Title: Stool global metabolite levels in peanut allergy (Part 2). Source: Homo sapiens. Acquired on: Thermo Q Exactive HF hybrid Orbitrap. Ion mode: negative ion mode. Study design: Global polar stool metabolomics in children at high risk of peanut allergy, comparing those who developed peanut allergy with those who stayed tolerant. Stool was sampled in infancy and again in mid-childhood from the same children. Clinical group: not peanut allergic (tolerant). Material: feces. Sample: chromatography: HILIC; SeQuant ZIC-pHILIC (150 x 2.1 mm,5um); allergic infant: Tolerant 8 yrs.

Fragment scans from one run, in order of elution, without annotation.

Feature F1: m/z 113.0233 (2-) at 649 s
ProductMz	I (%)
57.033	6.1
64.419	3.5
68.995	100.0
70.844	3.8
73.821	3.3
73.890	4.3
77.068	3.9
77.101	4.6
77.106	3.7
77.137	4.2
80.564	3.8
84.020	6.1
84.272	4.2
85.029	44.8
88.235	4.2
113.023	5.9
133.177	6.6
133.190	3.5

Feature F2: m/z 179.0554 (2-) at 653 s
ProductMz	I (%)
59.013	100.0
71.013	74.8
72.992	4.5
85.028	4.3
89.023	50.2
95.013	3.2
101.024	16.0
113.024	11.3
119.033	4.5
179.055	5.1

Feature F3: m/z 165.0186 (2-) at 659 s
ProductMz	I (%)
75.008	4.6
121.029	100.0
165.018	17.7

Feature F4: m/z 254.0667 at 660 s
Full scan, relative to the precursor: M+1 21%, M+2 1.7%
ProductMz	I (%)
66.034	13.2
94.029	32.2
124.040	100.0
210.077	15.4
236.056	4.9
254.067	33.8

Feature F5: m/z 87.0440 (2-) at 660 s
ProductMz	I (%)
54.134	4.9
58.942	3.6
67.973	4.6
70.836	4.5
70.841	3.9
70.896	5.5
70.917	4.1
73.839	4.1
73.881	4.9
73.886	4.7
76.977	4.5
77.130	5.0
80.642	4.9
87.044	100.0
96.241	4.9

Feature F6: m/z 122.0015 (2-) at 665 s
ProductMz	I (%)
79.956	100.0
92.025	5.1
95.013	3.2
108.021	7.7
119.049	72.5
120.053	4.6
135.044	3.2
143.988	4.1
171.983	6.7
199.007	78.6
200.012	7.6
232.005	3.0

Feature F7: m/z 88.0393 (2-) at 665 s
ProductMz	I (%)
67.760	1.0
67.810	1.0
70.676	1.0
70.680	1.2
70.684	1.0
73.722	1.2
73.726	1.1
76.816	1.0
76.955	1.1
76.960	1.5
76.964	1.2
80.415	1.4
84.114	1.2
84.154	1.0
86.362	1.0
88.039	100.0
92.328	1.1
107.880	1.4

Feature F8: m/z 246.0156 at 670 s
ProductMz	I (%)
79.956	4.6
107.045	2.4
119.049	2.4
120.053	10.2
121.028	1.2
121.065	2.5
122.031	1.9
122.068	9.9
165.055	2.7
166.059	28.5
246.016	100.0

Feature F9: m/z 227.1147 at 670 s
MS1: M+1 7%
ProductMz	I (%)
67.029	7.7
80.964	3.0
112.051	47.7
131.082	6.2
181.110	2.3
183.125	3.7
209.104	51.0
227.115	100.0

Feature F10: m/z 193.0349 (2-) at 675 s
ProductMz	I (%)
59.013	99.7
71.013	45.4
72.992	96.9
73.029	27.6
85.028	39.0
86.368	4.9
89.023	33.2
95.012	5.3
101.023	31.6
103.003	41.8
113.024	100.0
131.034	21.0
133.014	5.3
133.334	5.5
155.517	5.5
175.023	5.1
183.748	7.1
193.035	53.3

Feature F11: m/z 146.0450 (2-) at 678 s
ProductMz	I (%)
85.028	100.0
102.055	17.7
146.045	22.1

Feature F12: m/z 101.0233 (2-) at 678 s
ProductMz	I (%)
54.459	12.7
55.018	56.0
56.995	100.0
58.940	13.0
60.992	48.6
70.703	19.4
71.013	18.5
73.028	14.0
76.480	14.1
76.532	15.4
83.419	13.2
83.683	14.0
86.368	15.9
91.577	15.0
91.646	14.4
96.232	16.0
101.023	16.0
107.888	13.3
